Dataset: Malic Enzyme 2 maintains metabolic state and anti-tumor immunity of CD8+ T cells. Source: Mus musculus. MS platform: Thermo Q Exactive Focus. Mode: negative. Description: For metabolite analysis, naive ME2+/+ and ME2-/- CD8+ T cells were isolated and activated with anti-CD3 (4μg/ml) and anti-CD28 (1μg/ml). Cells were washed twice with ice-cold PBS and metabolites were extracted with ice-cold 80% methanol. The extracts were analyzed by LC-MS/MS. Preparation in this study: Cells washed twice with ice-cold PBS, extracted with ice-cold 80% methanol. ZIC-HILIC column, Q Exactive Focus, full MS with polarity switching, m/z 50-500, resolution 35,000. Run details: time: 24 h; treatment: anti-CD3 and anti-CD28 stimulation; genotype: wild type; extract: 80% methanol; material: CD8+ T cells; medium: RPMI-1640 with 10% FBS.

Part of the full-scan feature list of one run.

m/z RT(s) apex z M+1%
221.031 925 1.6e6 - -
598.956 925 1.5e6 - -
516.953 925 1.1e6 - -
201.020 925 1.0e6 - -
314.969 925 9.2e5 - -
518.969 925 4.9e5 - -
504.944 925 4.0e5 - -
352.946 927 1.4e6 - -
434.949 927 1.2e6 - -
232.966 927 7.4e5 - -
338.999 927 6.3e5 - -
503.960 927 4.8e5 - -
280.969 927 4.4e5 - -
556.945 927 4.0e5 - -
354.962 927 3.8e5 - -
421.003 927 3.8e5 - -
436.965 927 3.7e5 - -
426.936 927 3.1e5 - -
283.024 927 1.7e5 - -
204.971 928 2.3e6 - -
196.995 928 7.7e5 - -
258.987 928 5.2e5 - -
402.012 928 4.1e5 - -
392.939 928 4.0e5 - -
142.996 928 3.4e5 - -
527.971 928 2.9e5 - -
458.911 928 2.2e5 - -
272.959 928 2.1e5 - -
404.971 928 2.1e5 - -
182.989 928 1.9e5 - -
420.934 928 1.9e5 - -
358.945 928 1.8e5 - -
270.943 929 8.5e5 - -
482.963 929 4.5e5 - -
240.948 929 4.3e5 - -
168.043 929 3.9e5 - -
198.966 929 3.4e5 - -
278.932 929 3.3e5 - -
376.908 929 3.2e5 - -
281.481 929 2.7e5 2 19
98.974 929 1.5e5 - -
306.920 929 1.4e5 - -
641.092 929 1.3e5 - -
402.996 931 2.2e5 - -
217.008 931 1.6e5 - -
346.912 931 1.5e5 - -
612.798 931 1.4e5 - -
506.833 931 1.4e5 - -
140.012 931 1.4e5 - -
481.978 931 5.9e5 1 13
134.973 931 4.8e5 - -
242.080 931 3.4e5 - -
224.916 931 3.0e5 - -
216.929 931 2.1e5 - -
449.844 931 1.4e5 - -
310.936 932 4.9e5 - -
256.996 932 4.9e5 - -
100.986 932 3.3e5 - -
294.904 932 2.9e5 - -
322.968 932 2.9e5 - -
260.893 932 2.4e5 - -
543.967 932 1.9e5 - -
118.952 932 1.4e5 - -
302.969 932 1.3e5 - -
114.937 933 1.4e6 - -
400.869 933 4.5e5 - -
188.940 933 3.0e5 - -
223.002 933 1.4e5 - -
347.887 933 1.4e5 - -
521.985 934 4.7e5 - -
144.976 934 3.8e5 - -
196.929 934 2.3e5 - -
367.883 934 1.9e5 - -
436.846 934 1.6e5 - -
396.862 934 1.4e5 - -
334.897 935 5.0e5 - -
271.473 935 3.9e5 - -
670.757 935 1.7e5 - -
306.077 935 1.5e5 - -
416.900 935 1.4e5 - -
505.990 936 5.0e5 - -
442.018 936 4.0e5 1 11
370.874 936 1.9e5 - -
376.866 936 1.6e5 - -
238.911 936 1.4e5 - -
228.932 937 8.5e5 - -
162.960 937 5.8e5 - -
115.077 937 1.7e5 - -
268.925 939 3.4e5 - -
254.962 939 1.6e5 - -
172.958 940 1.0e6 - -
116.072 940 2.9e5 - -
174.993 941 2.3e6 - -
141.022 941 2.4e5 - -
159.010 941 2.3e5 - -
440.862 941 1.9e5 - -
76.970 942 1.4e6 - -
214.940 942 1.6e5 - -
145.971 942 1.6e5 - -
174.947 943 4.9e5 - -
